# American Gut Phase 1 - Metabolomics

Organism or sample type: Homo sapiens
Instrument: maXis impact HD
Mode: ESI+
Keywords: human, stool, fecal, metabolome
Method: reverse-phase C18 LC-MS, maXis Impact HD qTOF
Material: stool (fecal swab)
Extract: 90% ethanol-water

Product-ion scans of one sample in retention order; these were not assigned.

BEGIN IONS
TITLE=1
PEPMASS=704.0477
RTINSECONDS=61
129.0558 89
141.9136 81
232.9308 62
281.8968 70
289.9496 51
447.1265 60
454.9288 79
455.1728 68
482.7921 81
490.9171 43
502.0034 43
536.0239 65
584.0278 79
595.5623 95
601.9783 100
605.0722 65
607.2177 54
609.0648 97
616.0847 89
617.9678 43
623.9514 51
636.2544 54
644.0144 999
645.0000 68
645.0360 51
646.0122 54
667.7599 54
678.0958 43
687.5925 60
690.8003 65
END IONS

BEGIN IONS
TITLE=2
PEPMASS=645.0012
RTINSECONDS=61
184.9215 571
199.0602 489
222.9408 612
253.1161 448
313.9436 387
334.9756 489
337.0608 734
341.2608 591
353.0479 347
393.0729 612
440.8018 897
450.8944 489
454.5121 428
465.9842 408
475.0136 877
514.7326 448
582.0259 408
610.9996 571
617.0184 367
643.2042 591
644.9936 999
END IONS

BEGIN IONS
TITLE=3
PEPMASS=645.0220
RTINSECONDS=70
254.9978 734
290.9336 999
292.0429 558
295.9203 470
330.8896 852
332.9480 617
352.8388 676
377.1112 911
407.0107 617
422.0334 500
432.1673 999
467.7851 529
471.9995 500
473.0437 617
502.8043 676
509.8889 764
513.8108 705
530.0391 646
565.1708 705
595.5782 793
END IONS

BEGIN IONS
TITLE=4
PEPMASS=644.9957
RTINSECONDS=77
318.9870 415
319.1335 584
332.8244 320
380.7566 528
424.8047 415
430.8975 358
445.0540 679
458.8085 339
524.1637 565
534.9337 396
537.8351 434
543.1243 490
546.7311 641
552.8049 339
564.8428 434
581.7940 320
583.0043 999
599.3712 320
602.0246 339
615.0601 377
620.7452 358
643.4850 622
END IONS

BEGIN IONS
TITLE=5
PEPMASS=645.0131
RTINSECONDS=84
199.0586 238
272.9338 340
332.8718 250
336.1663 216
343.0072 295
380.8718 295
381.9174 624
413.6813 329
434.0394 193
437.0540 216
454.9806 227
505.1528 193
540.0563 204
602.0173 204
608.0389 522
621.9813 193
645.0105 999
END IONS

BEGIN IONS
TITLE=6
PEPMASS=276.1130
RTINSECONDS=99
84.9590 160
97.0662 180
173.0809 113
175.0982 103
184.2312 88
186.1068 134
199.0918 93
200.0405 103
200.1319 88
200.9296 134
216.0186 129
230.1181 93
233.0672 119
250.9427 103
257.9342 103
259.1212 386
271.8618 98
274.1296 134
276.1140 999
END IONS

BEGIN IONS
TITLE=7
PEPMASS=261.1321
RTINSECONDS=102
84.0822 59
141.0815 64
166.0918 68
173.0702 52
183.0762 63
217.0762 27
218.8896 44
225.2154 49
226.9698 34
243.0895 54
244.1207 125
261.1329 999
END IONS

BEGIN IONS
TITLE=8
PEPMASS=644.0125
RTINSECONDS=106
167.1044 38
214.9887 48
245.9212 28
266.9230 40
275.1588 58
287.9540 38
331.8721 37
387.1140 55
396.3169 57
400.0826 52
447.0246 48
458.9603 28
480.1539 38
529.9683 45
551.0327 43
562.0375 37
562.9061 28
577.2255 40
589.8528 37
598.9689 43
603.0504 28
604.6590 32
607.0673 32
607.1554 33
624.9960 27
641.0103 110
641.5031 35
644.0074 999
END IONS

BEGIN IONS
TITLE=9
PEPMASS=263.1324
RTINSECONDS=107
102.9745 26
160.9258 21
167.0792 29
245.1034 25
261.1320 999
261.2101 29
263.1358 283
END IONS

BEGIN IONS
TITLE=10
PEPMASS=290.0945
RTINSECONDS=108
115.0052 106
123.0253 147
141.0690 124
145.0849 134
151.0078 152
158.0555 120
175.0300 110
187.9866 87
189.0292 92
189.0539 120
196.1105 97
196.9969 120
203.0603 143
207.0513 106
209.0518 156
221.0632 179
223.0464 147
227.2057 175
231.0880 553
232.0860 143
233.0587 92
243.0307 129
268.9494 110
272.9403 106
273.0490 161
275.1244 134
288.1909 161
290.0957 999
END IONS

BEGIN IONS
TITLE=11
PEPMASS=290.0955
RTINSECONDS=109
80.9496 571
84.0791 490
110.1236 490
130.0914 632
131.0058 632
173.0099 530
177.0476 428
185.0738 510
195.0561 754
207.0593 632
227.2013 510
231.0272 408
231.0752 551
233.0689 612
233.1098 856
249.0642 530
251.0525 816
265.0853 347
273.0433 999
END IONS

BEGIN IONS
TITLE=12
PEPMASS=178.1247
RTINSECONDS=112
83.0481 91
119.0520 200
143.0267 85
150.0145 85
158.9587 73
164.9936 79
178.1246 999
END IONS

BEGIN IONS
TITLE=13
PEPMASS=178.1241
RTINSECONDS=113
91.0579 101
112.9863 46
119.0490 255
120.0460 107
136.9336 84
176.0347 81
178.1240 999
END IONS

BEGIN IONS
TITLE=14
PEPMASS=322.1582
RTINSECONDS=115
81.0341 217
83.9510 217
181.0388 191
185.0576 217
211.0709 148
213.1896 304
235.0534 278
243.0906 200
252.9680 200
258.0865 252
263.0871 243
275.9205 243
277.0889 174
303.0881 208
303.1413 999
304.1447 886
305.1331 287
307.0651 269
320.1363 217
320.1658 191
END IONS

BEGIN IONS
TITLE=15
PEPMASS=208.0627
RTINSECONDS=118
84.9617 83
143.9936 62
144.0451 81
145.0121 53
161.1004 69
162.0563 999
165.1146 90
167.0278 92
178.9309 39
183.9715 55
185.1027 72
201.8603 37
208.0605 879
END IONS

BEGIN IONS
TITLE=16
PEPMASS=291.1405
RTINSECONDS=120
99.0454 90
153.1090 64
153.9579 49
164.0116 75
164.0837 81
173.0663 75
179.0694 70
192.0288 113
207.0204 84
208.0344 96
209.1048 73
217.0801 96
220.0253 73
223.1116 55
223.8769 49
227.1996 84
231.0591 46
246.1122 52
259.0137 78
259.1111 247
260.1146 128
272.1189 75
282.0334 75
289.0891 99
291.1396 999
END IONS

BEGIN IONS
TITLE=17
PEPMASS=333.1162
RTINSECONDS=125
127.0323 34
132.9297 45
142.0918 45
172.9502 46
193.0548 39
208.0992 34
228.2097 34
231.0933 28
248.9564 36
254.9038 42
259.0937 43
270.9715 39
271.2244 39
274.8834 27
291.1435 51
297.1729 27
301.1084 43
316.0809 25
330.6700 39
331.0629 54
333.1177 999
END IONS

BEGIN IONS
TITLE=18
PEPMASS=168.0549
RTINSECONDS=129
84.9589 123
102.9711 39
103.0419 47
104.0304 37
119.0012 38
125.9842 35
126.0456 104
126.9460 23
132.9785 35
139.0522 184
143.1270 22
143.1705 37
143.9963 28
148.0572 39
154.0514 23
168.0544 999
END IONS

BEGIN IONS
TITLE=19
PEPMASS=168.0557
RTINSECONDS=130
84.9611 193
89.0578 55
102.9697 52
109.0436 39
117.0352 54
119.0851 52
125.9904 50
126.0462 132
126.9732 32
134.9749 45
139.0540 141
143.9689 39
148.0520 47
155.0479 99
168.0564 999
END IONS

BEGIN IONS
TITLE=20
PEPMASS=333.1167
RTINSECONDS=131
151.0282 8
158.0580 9
159.0937 11
177.0413 8
183.1254 10
202.8698 9
207.0540 20
211.2039 11
212.1311 17
221.0719 9
223.1343 14
224.9141 10
227.2051 11
231.1086 18
236.9729 8
241.0302 11
247.0865 10
251.0842 19
256.1598 11
257.0737 7
266.2800 17
267.3076 13
274.8224 11
275.1121 143
276.1161 30
281.7944 12
288.1093 9
295.0595 14
315.0975 21
316.1218 14
318.1577 10
319.2910 8
331.1631 7
331.2123 10
333.1174 999
END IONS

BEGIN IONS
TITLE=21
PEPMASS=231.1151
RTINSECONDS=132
84.9601 80
143.0760 116
144.0829 50
154.0689 140
155.0652 73
156.0818 85
157.0901 154
158.0974 999
159.0942 76
161.1298 54
167.0786 38
168.0814 208
174.0035 78
187.1245 71
188.0684 54
196.0794 83
198.1014 52
201.0777 59
202.9881 59
214.0601 43
214.0903 301
215.0899 178
227.0724 47
231.1121 587
END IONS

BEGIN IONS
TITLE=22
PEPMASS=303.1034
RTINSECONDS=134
84.9584 868
89.0604 657
119.0507 710
133.0797 526
143.0782 631
151.0978 605
156.0864 605
191.0319 605
198.9134 762
210.1244 605
212.8515 526
221.0223 631
238.9938 500
258.9314 710
259.1106 526
259.1620 736
260.0335 999
269.1095 473
274.0340 657
275.3149 657
279.9893 578
283.0102 605
284.1699 684
285.1411 736
285.1870 789
296.8654 631
296.9039 526
END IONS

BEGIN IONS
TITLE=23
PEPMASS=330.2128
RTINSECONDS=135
87.0450 999
89.0592 71
113.0618 127
125.0216 56
131.0742 283
133.0896 105
140.0625 46
150.0735 54
154.0887 84
155.0642 84
157.0829 191
163.0984 56
175.0951 652
177.0101 82
182.9922 82
186.0963 71
195.1243 79
207.0651 51
217.1205 87
219.1259 247
229.0863 186
245.0935 82
254.9981 71
263.1495 639
264.1479 153
265.1061 74
280.1771 74
281.1589 87
282.1607 56
286.9547 43
300.9496 79
303.0305 54
313.1056 76
328.1536 97
END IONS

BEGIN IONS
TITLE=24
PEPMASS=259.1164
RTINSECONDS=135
125.0960 101
146.1048 101
199.0947 84
214.0450 52
228.0548 78
232.0985 110
243.0203 114
257.1861 71
259.1142 999
END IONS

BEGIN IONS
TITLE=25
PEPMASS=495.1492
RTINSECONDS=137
95.0846 82
137.1236 72
169.0265 64
178.0353 108
179.0607 61
194.0602 95
221.0689 87
235.1296 67
239.0840 56
243.1216 102
255.1058 61
270.9178 90
292.1660 56
293.0648 77
300.1111 59
301.0992 56
308.0737 61
314.0664 72
341.1248 59
346.9109 64
350.9146 67
369.1621 85
373.2043 72
374.7806 72
375.0670 54
375.1972 200
391.9281 87
394.2263 102
425.1959 90
427.9191 77
437.7461 72
447.0252 72
463.1790 69
471.2549 74
492.1871 67
495.1468 999
END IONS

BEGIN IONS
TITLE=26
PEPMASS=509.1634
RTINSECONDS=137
89.0615 69
122.0630 91
134.9909 63
142.8813 66
143.0354 58
145.0456 66
169.0283 91
206.9976 86
221.1164 72
222.1298 91
239.0807 55
255.0543 99
258.1093 77
283.1128 72
299.1210 91
331.1693 52
333.1556 47
337.1557 52
382.0574 47
392.8456 52
392.9774 52
399.0277 86
417.0477 75
429.8940 55
432.1140 75
452.9902 61
456.0828 63
469.1747 58
471.5099 63
476.1817 77
489.1709 66
491.4432 61
493.0635 52
495.2200 149
507.2556 97
509.1659 999
END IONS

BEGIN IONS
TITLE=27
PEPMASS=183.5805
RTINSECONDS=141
100.9857 88
113.9641 69
119.0046 142
121.0180 80
126.0437 95
137.0098 59
139.0516 353
139.1793 103
141.0634 67
141.9483 64
148.0580 417
151.0219 57
156.1458 59
159.9745 100
161.0657 999
162.9799 64
163.0237 144
165.0905 62
175.0279 49
176.8004 77
176.9850 75
181.0137 77
181.0389 147
END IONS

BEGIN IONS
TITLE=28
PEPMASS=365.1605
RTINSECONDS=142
305.1588 137
306.1649 24
363.1637 999
365.1625 98
END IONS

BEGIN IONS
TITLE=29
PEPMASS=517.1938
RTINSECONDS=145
229.0737 92
297.1434 79
303.0975 51
311.0164 77
313.0703 79
321.0776 72
323.0617 66
325.0506 51
325.0958 89
349.1946 54
351.8462 61
355.1703 72
377.8895 87
405.0370 61
407.1838 82
408.0693 59
411.0262 97
419.2621 74
421.0399 61
421.1653 56
434.2788 61
436.9892 59
437.2365 999
437.3623 107
438.2444 107
439.2301 72
445.1722 64
454.1765 64
455.0391 82
457.9546 54
475.9188 130
489.1655 59
494.9930 59
515.2409 100
515.2817 79
517.1960 54
END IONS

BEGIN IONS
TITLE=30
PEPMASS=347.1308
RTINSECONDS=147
132.0986 108
133.0855 123
166.0910 82
167.0708 82
169.0145 89
169.1636 164
172.1087 116
182.9502 93
184.1228 164
187.0862 93
199.0326 89
205.0156 63
206.0467 171
246.9672 60
248.0649 119
254.0808 60
271.0288 112
278.3238 97
283.1075 63
284.0580 89
299.0814 97
306.1213 101
319.0864 78
328.0941 75
328.2040 97
337.1815 119
343.1707 108
345.0501 82
345.1192 71
345.1471 86
347.1317 999
END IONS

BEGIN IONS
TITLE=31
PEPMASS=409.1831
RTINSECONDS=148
349.1765 35
407.1888 999
409.1837 651
END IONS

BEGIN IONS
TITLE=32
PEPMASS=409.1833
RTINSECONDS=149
349.1844 119
407.1891 999
409.1831 224
END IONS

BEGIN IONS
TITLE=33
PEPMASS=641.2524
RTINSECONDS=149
89.0604 168
90.0647 31
90.8793 21
108.0493 29
133.0871 244
134.0894 39
156.0130 131
177.1134 146
221.1405 28
265.1711 23
271.0328 272
327.2042 32
328.2045 21
371.2282 999
372.2321 208
373.2396 42
438.0676 23
END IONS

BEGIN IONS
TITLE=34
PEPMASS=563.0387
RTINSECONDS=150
120.9983 55
141.0959 41
160.1208 48
183.0372 55
195.9878 70
251.9274 44
259.0972 38
272.0298 46
286.1076 42
287.1130 41
292.1138 42
293.0160 999
294.0172 128
295.0121 149
300.1208 46
311.0267 62
311.9582 38
312.0279 45
321.1062 44
344.7792 41
369.8594 38
373.1478 48
377.0232 38
394.0506 39
394.0706 53
421.9822 53
479.9450 41
481.2642 289
482.2731 75
489.1353 44
492.0382 38
525.0070 70
537.0296 44
543.3188 37
560.1371 41
561.2408 38
END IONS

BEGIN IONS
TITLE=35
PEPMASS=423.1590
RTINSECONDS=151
99.0450 20
177.0448 31
177.1486 29
207.0559 40
211.1307 21
231.0633 23
240.0509 28
243.1611 20
246.1175 22
263.1200 23
264.1063 23
276.9739 20
288.1254 23
304.1074 31
305.0582 23
305.1560 21
337.9854 31
363.1674 164
363.2189 32
364.0149 23
364.1724 40
365.1485 40
373.9677 20
375.1709 32
394.8643 23
406.1393 26
416.7088 31
420.1600 20
421.1685 999
423.1598 466
END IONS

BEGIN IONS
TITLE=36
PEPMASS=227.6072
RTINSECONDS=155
124.9944 50
125.1010 27
126.0388 77
139.0518 148
143.0026 66
145.0175 206
148.0574 69
149.0349 33
155.1302 38
161.0656 299
162.1313 39
163.0316 155
163.0616 49
163.9450 35
171.0320 31
174.0766 38
181.0382 303
181.1075 44
183.0766 345
189.0432 112
190.0498 68
196.0844 36
204.9902 51
205.0919 999
206.0934 59
207.0577 487
207.0941 36
208.0577 26
208.0902 38
218.1219 48
225.0580 27
225.2747 27
END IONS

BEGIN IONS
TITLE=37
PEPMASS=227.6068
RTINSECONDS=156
115.9481 64
126.0498 74
131.0705 50
134.0855 52
137.0081 41
139.0513 62
145.0164 150
153.1088 65
161.0124 49
161.0652 516
163.0278 354
164.0621 41
174.0781 71
174.7979 71
178.0925 50
181.0394 134
183.0796 553
189.0434 205
195.0531 65
196.0897 161
198.1189 65
205.0927 999
206.0948 61
207.0546 472
207.0874 38
221.0792 43
225.0576 38
END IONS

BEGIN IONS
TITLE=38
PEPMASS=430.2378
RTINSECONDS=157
87.0460 33
89.0605 373
103.0401 64
133.0868 429
177.1129 177
221.1396 65
327.2022 21
371.2289 43
415.2544 999
416.2590 89
END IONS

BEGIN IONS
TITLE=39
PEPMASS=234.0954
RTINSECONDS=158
74.9321 122
149.0847 76
152.9451 72
161.0677 204
163.0388 112
168.0574 161
177.0618 95
183.0764 329
188.0682 85
190.0870 66
205.0167 53
205.0951 204
221.0358 62
226.1205 112
234.0954 999
END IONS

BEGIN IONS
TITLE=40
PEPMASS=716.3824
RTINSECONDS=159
87.0453 116
90.8795 69
90.9782 72
113.0201 72
133.0897 80
144.0375 69
153.0272 77
160.1232 69
193.0273 74
237.1062 82
285.0659 74
291.0600 72
319.0813 74
371.0900 69
373.1629 85
410.0335 74
415.1574 82
451.0267 69
461.2023 80
473.1989 82
493.1012 80
509.1152 72
549.2133 118
556.6364 80
567.2684 69
568.1890 85
604.0120 74
612.0948 82
624.9150 74
636.2235 90
638.3152 69
641.4849 85
699.3513 999
700.3012 90
700.3542 365
714.2818 108
END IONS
